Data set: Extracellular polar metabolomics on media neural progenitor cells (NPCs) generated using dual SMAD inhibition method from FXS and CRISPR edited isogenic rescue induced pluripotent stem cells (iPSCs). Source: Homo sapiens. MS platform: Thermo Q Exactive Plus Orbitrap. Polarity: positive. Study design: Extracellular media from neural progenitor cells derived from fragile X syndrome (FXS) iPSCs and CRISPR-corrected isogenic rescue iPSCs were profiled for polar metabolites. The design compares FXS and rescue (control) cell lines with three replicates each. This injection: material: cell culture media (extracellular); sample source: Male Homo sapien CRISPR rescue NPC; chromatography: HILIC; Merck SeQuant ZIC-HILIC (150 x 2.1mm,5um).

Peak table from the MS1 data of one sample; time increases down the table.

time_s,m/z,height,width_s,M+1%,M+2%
459,151.086,5.0e5,26,-,-
459,204.086,2.1e5,11,-,-
459,167.118,1.8e5,37,-,-
459,347.093,1.7e5,11,-,-
459,277.199,1.5e5,49,-,-
459,403.131,1.2e5,7,-,-
459,183.076,6.9e4,17,-,-
459,128.094,6.6e4,10,-,-
459,195.132,6.4e4,7,-,-
459,150.112,5.0e4,13,-,-
460,176.118,3.4e5,21,-,-
460,316.189,1.5e5,11,-,-
460,428.275,1.3e5,23,-,-
460,159.076,1.1e5,39,-,-
460,222.097,8.8e4,13,-,-
460,179.081,8.2e4,10,-,-
460,170.096,8.2e4,39,-,-
460,289.119,8.1e4,20,-,-
460,114.078,7.3e4,30,-,-
460,200.139,7.2e4,20,-,-
460,72.045,7.2e4,47,-,-
460,200.092,7.1e4,29,-,-
460,310.114,6.4e4,27,-,-
460,248.112,5.9e4,31,-,-
462,197.128,4.7e5,19,-,-
462,304.100,3.7e5,11,-,-
462,190.107,2.8e5,54,-,-
462,274.089,9.9e4,9,-,-
462,190.050,8.5e4,17,-,-
462,122.077,7.5e4,21,-,-
462,136.097,7.1e4,40,-,-
463,234.097,2.8e5,11,-,-
463,296.020,1.2e5,23,-,-
463,173.201,8.6e4,23,-,-
465,198.043,2.2e5,9,-,-
465,161.092,1.4e5,16,-,-
465,262.091,1.0e5,7,-,-
465,125.038,7.2e4,7,-,-
466,384.089,4.9e5,11,-,-
466,233.035,3.3e5,10,-,-
466,98.060,2.2e5,44,-,-
466,235.072,1.7e5,9,-,-
466,237.123,8.2e4,19,-,-
467,223.165,2.2e5,113,-,-
467,350.148,2.2e5,10,-,-
467,213.090,2.1e5,11,-,-
467,199.056,2.0e5,16,-,-
467,156.090,1.8e5,7,-,-
467,209.149,1.3e5,10,-,-
469,82.053,5.1e5,7,-,-
469,110.067,4.9e5,16,-,-
469,184.097,4.2e5,13,-,-
469,143.081,3.1e5,143,-,-
469,367.164,2.0e5,20,-,-
469,110.077,1.8e5,11,-,-
469,239.160,1.7e5,38,-,-
469,158.040,1.6e5,26,-,-
469,121.063,1.5e5,10,-,-
469,157.045,1.5e5,20,-,-
469,394.175,1.5e5,17,-,-
469,150.102,1.5e5,28,-,-
469,161.128,1.4e5,40,-,-
469,249.144,1.4e5,33,-,-
469,231.181,1.1e5,20,-,-
469,233.149,1.1e5,24,-,-
469,114.128,1.1e5,20,-,-
469,119.085,1.0e5,66,-,-
469,275.160,6.8e4,16,-,-
470,212.103,5.0e5,11,-,-
470,198.087,4.8e5,17,-,-
470,158.128,4.0e5,27,-,-
470,228.086,2.6e5,10,-,-
470,300.118,2.4e5,24,-,-
470,212.212,1.6e5,54,-,-
470,146.129,1.4e5,21,-,-
470,241.154,1.4e5,31,-,-
470,203.101,1.3e5,18,-,-
470,186.076,1.3e5,33,-,-
470,190.055,1.3e5,10,-,-
470,416.373,1.2e5,16,-,-
470,220.040,1.1e5,10,-,-
470,119.085,1.1e5,13,-,-
470,200.066,1.0e5,9,-,-
470,180.062,8.8e4,10,-,-
472,194.033,4.6e5,10,-,-
472,297.111,4.5e5,13,-,-
472,136.087,3.9e5,16,-,-
472,166.086,3.5e5,23,-,-
472,256.129,3.3e5,27,-,-
472,138.066,3.0e5,17,-,-
472,221.111,3.0e5,17,-,-
472,259.573,2.5e5,16,-,-
472,196.108,1.9e5,17,-,-
472,215.034,1.5e5,11,-,-
472,191.118,1.2e5,7,-,-
472,319.093,1.0e5,11,-,-
472,196.039,9.8e4,10,-,-
472,207.113,9.1e4,11,-,-
472,174.160,7.9e4,10,-,-
473,182.092,3.5e5,14,-,-
